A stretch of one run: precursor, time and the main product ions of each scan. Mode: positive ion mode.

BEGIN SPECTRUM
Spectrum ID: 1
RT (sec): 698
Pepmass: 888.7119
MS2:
183.0966	62
223.0629	73
274.9731	51
281.2616	84
283.2624	999
284.2659	175
307.2625	828
308.2628	241
309.3002	60
503.3134	51
606.3516	51
885.6555	348
886.0703	56
886.6494	360
END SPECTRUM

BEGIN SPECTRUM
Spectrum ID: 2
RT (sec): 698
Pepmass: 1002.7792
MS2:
291.3013	177
307.2655	800
309.2799	999
336.1018	156
372.0984	177
392.1737	153
393.1719	156
397.1454	140
428.2426	135
443.2151	387
703.4901	140
879.7242	137
1000.6846	150
1002.7790	390
END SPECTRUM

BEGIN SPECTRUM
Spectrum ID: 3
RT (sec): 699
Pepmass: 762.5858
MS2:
290.2106	49
334.1956	36
448.3587	37
494.3367	68
569.5861	38
579.3572	81
580.3812	42
605.4695	44
606.4693	144
650.4614	162
651.4702	39
705.4959	173
706.5054	52
762.5837	999
END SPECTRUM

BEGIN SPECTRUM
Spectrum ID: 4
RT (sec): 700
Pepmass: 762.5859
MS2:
299.0602	149
334.1999	79
448.3569	84
494.3430	81
495.3506	100
579.3568	150
604.4376	86
606.4757	242
607.4703	175
608.4887	107
650.4551	356
651.4677	121
705.4930	168
762.5913	999
END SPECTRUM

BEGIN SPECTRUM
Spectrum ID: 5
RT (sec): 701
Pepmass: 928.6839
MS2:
295.0764	108
301.2101	75
321.2778	82
393.2372	141
405.2948	92
560.2625	74
761.5450	80
844.0789	113
925.0175	112
925.7214	137
926.5974	74
926.6667	292
927.0776	76
928.6738	999
END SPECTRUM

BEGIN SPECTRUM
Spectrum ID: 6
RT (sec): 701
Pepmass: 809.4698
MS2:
201.1303	161
207.1206	123
312.2884	121
389.1824	108
479.0642	119
493.2097	113
551.3839	103
577.4849	172
682.0821	250
711.4421	179
749.5457	157
750.5497	210
807.4734	119
809.4631	999
END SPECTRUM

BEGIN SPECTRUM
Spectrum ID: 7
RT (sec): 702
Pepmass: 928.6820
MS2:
223.0574	48
276.1600	60
311.0784	52
336.1622	53
357.0658	51
364.1749	81
572.2380	66
643.4207	52
819.2278	60
843.5771	75
907.6414	60
923.6563	60
926.6888	124
928.6913	999
END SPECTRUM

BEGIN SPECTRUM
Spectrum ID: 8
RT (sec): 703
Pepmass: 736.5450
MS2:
256.2095	114
327.0819	203
345.2734	120
453.2309	212
579.3469	117
580.3672	150
593.3726	636
594.3823	147
719.5176	999
720.5131	486
721.5212	195
722.5176	132
733.4233	130
734.6645	111
END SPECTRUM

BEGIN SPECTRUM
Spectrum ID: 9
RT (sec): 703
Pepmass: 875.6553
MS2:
226.0491	33
309.2778	197
310.2819	130
311.2976	84
312.2934	44
355.3173	34
515.9997	26
605.4286	25
741.4965	33
809.6562	29
872.1729	40
872.6050	34
873.6328	36
875.6591	999
END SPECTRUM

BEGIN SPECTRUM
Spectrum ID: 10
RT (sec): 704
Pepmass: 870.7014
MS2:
229.9228	45
295.1159	54
307.2623	647
308.2693	184
309.2794	999
310.2854	329
311.2900	149
362.1202	44
367.1408	49
460.3050	45
639.3241	54
720.5421	50
809.4602	98
838.0911	43
END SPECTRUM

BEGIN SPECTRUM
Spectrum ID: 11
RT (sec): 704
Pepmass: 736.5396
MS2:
297.2897	167
327.0793	212
468.2343	124
551.5137	119
579.3561	265
580.3828	114
593.3723	404
594.3790	343
610.3731	105
673.4455	112
676.7008	103
719.5195	999
720.5237	432
721.5198	122
END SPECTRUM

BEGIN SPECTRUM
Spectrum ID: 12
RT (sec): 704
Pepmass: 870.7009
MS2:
307.2616	999
308.2666	124
309.2771	915
310.2854	74
311.2859	55
741.4995	64
809.4673	78
810.4565	48
END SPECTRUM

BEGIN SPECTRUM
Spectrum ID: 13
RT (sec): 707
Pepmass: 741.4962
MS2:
203.1291	22
257.2278	17
320.2945	27
359.0622	24
378.9256	19
491.4498	20
551.5009	26
579.3642	20
593.3840	19
595.3792	46
600.2473	28
630.4305	20
739.4796	27
741.4966	999
END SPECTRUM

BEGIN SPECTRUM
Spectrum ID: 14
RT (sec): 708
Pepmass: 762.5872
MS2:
216.1332	20
408.2048	25
426.2110	23
494.3461	54
530.3762	22
538.3308	75
540.3479	33
576.3890	23
604.4576	44
606.4764	45
650.4628	286
651.4672	133
652.4773	28
762.5868	999
END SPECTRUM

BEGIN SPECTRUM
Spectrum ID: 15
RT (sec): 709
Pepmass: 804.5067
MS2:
269.0975	57
283.2705	58
453.2175	55
557.2828	155
583.2946	61
683.4191	999
684.4296	378
685.4155	123
709.4387	120
710.4447	212
741.5012	75
787.4783	226
788.4811	194
789.4768	70
END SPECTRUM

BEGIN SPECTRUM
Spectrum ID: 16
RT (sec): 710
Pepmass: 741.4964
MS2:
215.0500	14
225.0397	19
551.4969	18
575.5011	18
580.3498	51
621.5135	15
682.6404	25
720.5246	29
721.5302	14
723.5383	14
726.5309	16
739.5109	16
739.6799	18
741.4935	999
END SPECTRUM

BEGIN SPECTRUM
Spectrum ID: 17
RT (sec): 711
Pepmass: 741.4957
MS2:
237.0790	15
259.2371	17
375.2722	12
454.2154	15
493.2921	13
551.5043	15
553.5035	16
561.0364	15
580.3711	32
678.9737	16
687.1678	13
720.5248	52
721.5170	16
741.4952	999
END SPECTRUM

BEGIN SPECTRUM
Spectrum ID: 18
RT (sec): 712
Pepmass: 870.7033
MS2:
201.1670	96
307.2644	187
309.2791	999
310.2848	119
315.1614	88
351.2100	150
487.2873	103
554.0159	87
741.4984	148
743.5167	89
809.4689	254
810.4597	205
811.4745	144
868.6579	84
END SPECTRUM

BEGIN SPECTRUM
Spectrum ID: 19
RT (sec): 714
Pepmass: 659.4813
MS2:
169.9899	122
284.2089	101
376.2541	112
391.2959	93
485.5040	86
495.2523	77
544.9960	90
590.5431	118
591.5016	999
592.4879	167
592.5369	93
655.4216	112
656.6050	94
657.5926	168
END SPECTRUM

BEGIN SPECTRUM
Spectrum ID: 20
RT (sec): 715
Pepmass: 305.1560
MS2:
200.0517	115
201.1257	115
210.1247	109
214.8522	98
216.8959	171
221.1089	52
244.1419	147
258.8627	147
305.1532	999
END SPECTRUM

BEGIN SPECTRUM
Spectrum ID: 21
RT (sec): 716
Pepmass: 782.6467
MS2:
237.1806	106
307.2628	636
308.2630	151
309.2755	999
310.2806	642
338.3077	119
446.3945	105
499.2683	102
594.3770	161
719.5978	142
741.4880	334
743.5458	149
778.6476	100
779.5872	107
END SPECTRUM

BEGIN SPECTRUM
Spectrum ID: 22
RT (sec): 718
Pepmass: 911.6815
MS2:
305.1330	214
345.1575	159
422.2105	342
429.0999	193
466.2945	168
555.3266	161
570.0715	153
767.5319	155
853.7216	999
854.7319	598
907.6321	308
908.6754	242
909.5645	303
909.6035	293
END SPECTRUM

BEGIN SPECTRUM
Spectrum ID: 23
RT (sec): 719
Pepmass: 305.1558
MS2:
220.0822	84
233.8960	47
246.0735	107
250.1260	62
303.1335	72
305.1554	999
END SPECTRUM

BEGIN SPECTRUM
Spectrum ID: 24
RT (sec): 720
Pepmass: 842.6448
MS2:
262.1422	29
279.0968	28
337.1572	27
342.0670	42
371.2405	27
520.3387	30
531.3427	31
618.5297	37
720.5105	29
760.9719	27
784.9691	26
814.5151	33
840.6260	149
842.6481	999
END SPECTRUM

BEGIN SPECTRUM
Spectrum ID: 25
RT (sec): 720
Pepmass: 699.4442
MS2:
199.1492	55
349.2331	51
359.0167	74
415.0096	51
523.0552	44
545.3804	64
564.3295	50
589.4709	106
621.4068	54
683.5997	50
695.7316	52
697.4585	50
697.5581	53
699.4503	999
END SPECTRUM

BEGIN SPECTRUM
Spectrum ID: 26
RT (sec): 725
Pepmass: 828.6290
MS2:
237.1475	33
301.2725	35
313.8421	37
391.2802	317
392.2865	104
434.2706	41
575.4271	71
703.3082	40
767.4697	204
768.4799	97
824.4890	44
825.9673	47
826.6983	50
828.6305	999
END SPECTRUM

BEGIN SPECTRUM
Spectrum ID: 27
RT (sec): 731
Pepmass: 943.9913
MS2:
282.2720	83
481.1783	132
563.4946	89
603.2145	113
617.2144	109
623.1814	86
670.8653	111
684.5161	88
722.5217	99
797.3595	88
850.5163	136
880.0839	107
905.0569	103
943.9876	999
END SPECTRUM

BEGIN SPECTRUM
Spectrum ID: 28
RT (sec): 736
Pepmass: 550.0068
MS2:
272.9275	714
328.2077	778
348.2306	885
362.8653	999
368.9642	792
404.7775	771
442.9875	742
449.9193	814
458.9692	728
462.2257	920
475.9417	799
484.9157	871
538.0078	871
545.9751	835
END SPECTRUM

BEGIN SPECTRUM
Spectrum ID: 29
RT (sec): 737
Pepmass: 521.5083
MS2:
312.9597	344
313.0073	338
327.7570	225
368.9767	239
386.4746	535
390.7132	269
395.4831	999
404.4912	249
424.4720	438
424.9796	229
448.8102	277
452.9879	253
453.9526	370
460.9876	261
END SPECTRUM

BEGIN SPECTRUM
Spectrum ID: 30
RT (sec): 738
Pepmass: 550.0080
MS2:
270.8615	407
271.9547	558
323.8946	362
368.3745	343
375.9880	377
384.4667	373
387.2686	373
397.9526	396
440.4553	362
453.9507	999
454.9342	381
466.0766	388
470.9831	343
531.0615	354
END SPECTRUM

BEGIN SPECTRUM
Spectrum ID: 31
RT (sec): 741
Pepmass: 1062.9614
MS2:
316.8662	130
534.6583	115
630.1259	117
789.9999	149
818.8101	117
845.5196	151
922.0147	222
978.9468	129
995.9486	219
997.0178	119
1005.9615	213
1019.9448	230
1021.9225	346
1039.9388	999
END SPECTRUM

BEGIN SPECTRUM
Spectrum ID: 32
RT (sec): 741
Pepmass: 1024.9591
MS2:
494.6927	180
778.4205	166
922.0179	299
983.9250	519
985.9207	320
986.9321	165
1001.9509	999
1002.9545	242
1003.7731	188
1003.9486	525
1004.4671	149
1005.9604	673
1011.9330	320
1024.9623	283
END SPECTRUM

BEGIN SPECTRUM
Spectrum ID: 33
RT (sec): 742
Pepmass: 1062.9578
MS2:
370.9438	156
897.9901	158
917.9620	202
922.0328	286
977.9600	249
995.9583	303
995.9848	292
1019.9672	150
1020.9099	166
1021.9253	589
1022.9474	164
1039.9442	999
1040.9470	380
1057.9655	134
END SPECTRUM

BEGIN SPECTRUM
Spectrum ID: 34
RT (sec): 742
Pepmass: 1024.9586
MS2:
230.8963	137
465.1267	123
492.7075	130
874.7234	197
922.0071	270
943.9795	190
983.9358	595
985.9353	177
1001.9425	999
1002.9440	471
1003.9401	583
1004.9265	177
1011.9059	124
1012.0199	161
END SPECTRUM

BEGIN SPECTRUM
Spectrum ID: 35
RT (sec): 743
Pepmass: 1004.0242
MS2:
507.0750	64
593.7195	76
601.5080	65
768.4383	84
790.1834	112
832.8879	101
833.2762	63
852.9588	96
922.0126	214
943.9998	999
944.9905	418
945.9993	85
983.9387	63
1001.9930	74
END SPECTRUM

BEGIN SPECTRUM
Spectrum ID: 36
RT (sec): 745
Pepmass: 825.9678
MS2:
290.8527	117
318.9478	117
541.2280	133
559.8364	133
579.0031	104
581.9292	98
624.8365	108
681.2154	94
688.8167	117
693.0021	104
743.8714	141
757.3605	185
823.0215	107
825.9656	999
END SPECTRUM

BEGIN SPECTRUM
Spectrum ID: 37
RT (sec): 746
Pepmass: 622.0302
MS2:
266.9160	96
318.7558	104
324.8852	107
359.8349	161
385.8306	155
393.9558	128
395.7297	96
417.7433	107
452.7061	152
453.7449	93
473.7417	130
478.7306	135
540.0050	372
622.0240	999
END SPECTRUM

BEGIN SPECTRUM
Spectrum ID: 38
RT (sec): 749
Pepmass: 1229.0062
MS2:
261.8924	180
323.9323	138
326.9247	110
670.6896	138
683.5057	167
693.9896	194
803.5975	215
902.2426	156
921.9973	289
943.9907	125
944.9527	122
1047.8514	169
1055.4801	103
1229.0046	999
END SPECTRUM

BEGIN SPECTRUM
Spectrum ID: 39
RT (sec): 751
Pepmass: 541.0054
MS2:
225.0383	372
278.9060	600
294.9517	408
314.7964	403
338.8430	359
366.7990	390
368.4370	355
395.4781	552
395.9836	579
424.4752	447
451.5024	464
477.1858	421
480.4822	464
489.4919	999
END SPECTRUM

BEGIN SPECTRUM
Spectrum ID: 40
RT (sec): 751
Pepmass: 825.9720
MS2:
292.7859	98
363.7958	88
433.0704	77
513.8829	146
581.9285	92
642.8743	104
645.5509	102
693.9445	148
696.3051	111
720.6569	88
726.6060	85
779.4741	78
822.9937	77
825.9616	999
END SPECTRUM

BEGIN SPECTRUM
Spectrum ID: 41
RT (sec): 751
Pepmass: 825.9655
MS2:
273.0544	79
317.0605	79
519.7328	86
526.7922	84
564.7452	107
572.7807	99
576.6735	75
646.9557	70
648.7260	89
702.5788	76
751.0486	89
767.0381	89
822.0074	98
825.9672	999
END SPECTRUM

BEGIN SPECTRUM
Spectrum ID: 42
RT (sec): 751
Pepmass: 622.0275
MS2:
269.9829	93
331.9619	95
389.9366	102
411.7606	70
433.2119	65
455.9758	82
477.2778	68
487.9009	63
492.3611	81
497.7591	106
540.0079	187
543.0023	58
548.6649	84
622.0272	999
END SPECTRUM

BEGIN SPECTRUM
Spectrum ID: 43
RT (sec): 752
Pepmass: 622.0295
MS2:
353.3995	99
358.8663	78
415.9680	87
420.9431	78
428.9279	142
456.0070	85
461.9589	74
477.9878	77
480.8138	81
489.7339	75
540.0090	134
541.0124	152
558.0148	99
622.0244	999
END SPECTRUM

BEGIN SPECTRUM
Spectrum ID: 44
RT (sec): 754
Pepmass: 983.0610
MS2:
295.1012	140
544.6816	128
561.3427	130
639.8749	104
697.8123	124
794.6757	114
825.4092	98
908.3532	130
912.9936	111
921.1417	101
922.0079	999
922.0941	119
922.9985	101
943.9829	200
END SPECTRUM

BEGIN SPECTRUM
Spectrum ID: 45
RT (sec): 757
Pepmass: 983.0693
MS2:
346.8787	154
365.1140	108
369.4102	100
561.8506	134
742.9032	91
771.1039	88
788.0704	100
837.9311	94
890.7344	125
922.0118	999
923.0196	142
924.0002	146
943.9891	225
950.0044	154
END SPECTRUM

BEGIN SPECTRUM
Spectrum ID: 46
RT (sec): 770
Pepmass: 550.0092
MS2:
263.9854	869
335.2950	999
386.9143	414
441.5101	820
442.4865	934
446.3799	650
466.7359	528
466.7620	650
480.4823	634
489.0548	536
489.4627	560
489.7769	552
530.9933	601
545.9514	390
END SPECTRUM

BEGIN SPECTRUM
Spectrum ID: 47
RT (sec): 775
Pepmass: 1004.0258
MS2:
222.0815	101
328.3595	74
676.7463	101
715.7496	101
721.8511	92
757.0721	71
809.2867	140
810.0000	71
814.5701	75
841.6712	103
922.0538	77
943.9945	999
944.9980	353
945.9981	83
END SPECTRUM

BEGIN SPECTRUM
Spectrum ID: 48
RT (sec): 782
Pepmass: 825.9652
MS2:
459.8491	58
470.9068	39
512.7964	36
546.8824	53
548.9847	89
565.8742	53
597.7200	54
603.7771	60
622.4744	87
625.7539	101
647.8369	62
694.9940	61
722.8558	48
825.9633	999
END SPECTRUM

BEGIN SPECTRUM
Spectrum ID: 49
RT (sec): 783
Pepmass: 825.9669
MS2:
397.2199	50
404.8992	72
421.8922	66
442.4812	65
459.8111	82
557.9730	54
576.9047	52
578.7972	60
588.8516	55
682.4693	75
729.1319	63
822.0327	82
823.0258	71
825.9684	999
END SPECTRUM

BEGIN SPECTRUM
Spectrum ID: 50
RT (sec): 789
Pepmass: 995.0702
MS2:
421.9279	94
437.9141	71
507.4845	102
678.8065	72
710.7324	74
714.8627	72
751.6594	79
797.0026	131
922.0120	999
923.0372	189
924.0284	70
955.9522	43
END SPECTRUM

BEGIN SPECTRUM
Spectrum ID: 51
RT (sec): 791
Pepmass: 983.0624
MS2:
385.0207	142
431.4984	82
456.8002	87
472.3906	135
522.0049	85
675.6761	81
800.9276	110
811.5995	135
898.9057	84
922.0091	999
922.9977	147
923.0271	157
933.9236	88
943.9932	155
END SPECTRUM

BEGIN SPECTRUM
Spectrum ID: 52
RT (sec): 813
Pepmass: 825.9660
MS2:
337.0879	66
507.7243	87
563.4932	71
576.7472	64
577.7678	78
592.7762	57
593.0486	58
605.1240	72
668.8669	67
693.9394	69
727.6704	65
752.7612	72
823.0209	78
825.9671	999
END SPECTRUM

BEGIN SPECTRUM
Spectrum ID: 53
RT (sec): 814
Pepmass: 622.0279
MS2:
294.9744	84
295.0638	35
319.0747	56
329.9615	84
331.9666	92
393.9691	65
410.7570	40
420.3925	86
479.8254	80
530.7824	43
531.2038	36
540.0047	146
558.0206	131
622.0273	999
END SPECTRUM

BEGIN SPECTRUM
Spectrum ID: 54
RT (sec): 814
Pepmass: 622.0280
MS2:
227.9095	97
334.8676	139
335.9531	136
338.2144	148
377.8540	139
389.2455	123
412.8794	79
433.9803	86
455.9728	146
456.8936	141
539.9984	282
548.8957	83
597.0006	116
622.0219	999
END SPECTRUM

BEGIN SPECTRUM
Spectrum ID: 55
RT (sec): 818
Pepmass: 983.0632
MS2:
443.2493	98
451.4793	155
682.8617	170
702.8438	98
755.6135	87
850.8046	82
892.1648	103
922.0064	999
923.0098	306
943.9866	294
944.1227	125
944.1823	120
944.9963	128
979.9842	84
END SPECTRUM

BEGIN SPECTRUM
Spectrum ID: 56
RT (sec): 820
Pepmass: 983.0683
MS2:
223.0809	122
397.4221	115
412.9144	188
524.5170	181
617.7369	137
722.7790	129
760.8755	165
809.9009	129
828.1364	127
885.6479	117
922.0087	999
923.0052	502
943.9958	550
944.1442	117
END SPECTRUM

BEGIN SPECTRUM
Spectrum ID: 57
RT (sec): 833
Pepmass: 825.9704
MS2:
430.9373	84
435.8783	83
454.9036	132
486.8129	86
534.3920	213
614.7297	140
681.5927	117
690.0168	120
700.9091	83
728.9984	107
822.0116	302
822.2776	141
822.9940	132
825.9617	999
END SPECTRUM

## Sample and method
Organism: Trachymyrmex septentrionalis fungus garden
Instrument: maXis
Extract: dichloromethane/methanol
Material: fungus garden
Method: C18 reversed phase, ESI, maXis Q-TOF
Study: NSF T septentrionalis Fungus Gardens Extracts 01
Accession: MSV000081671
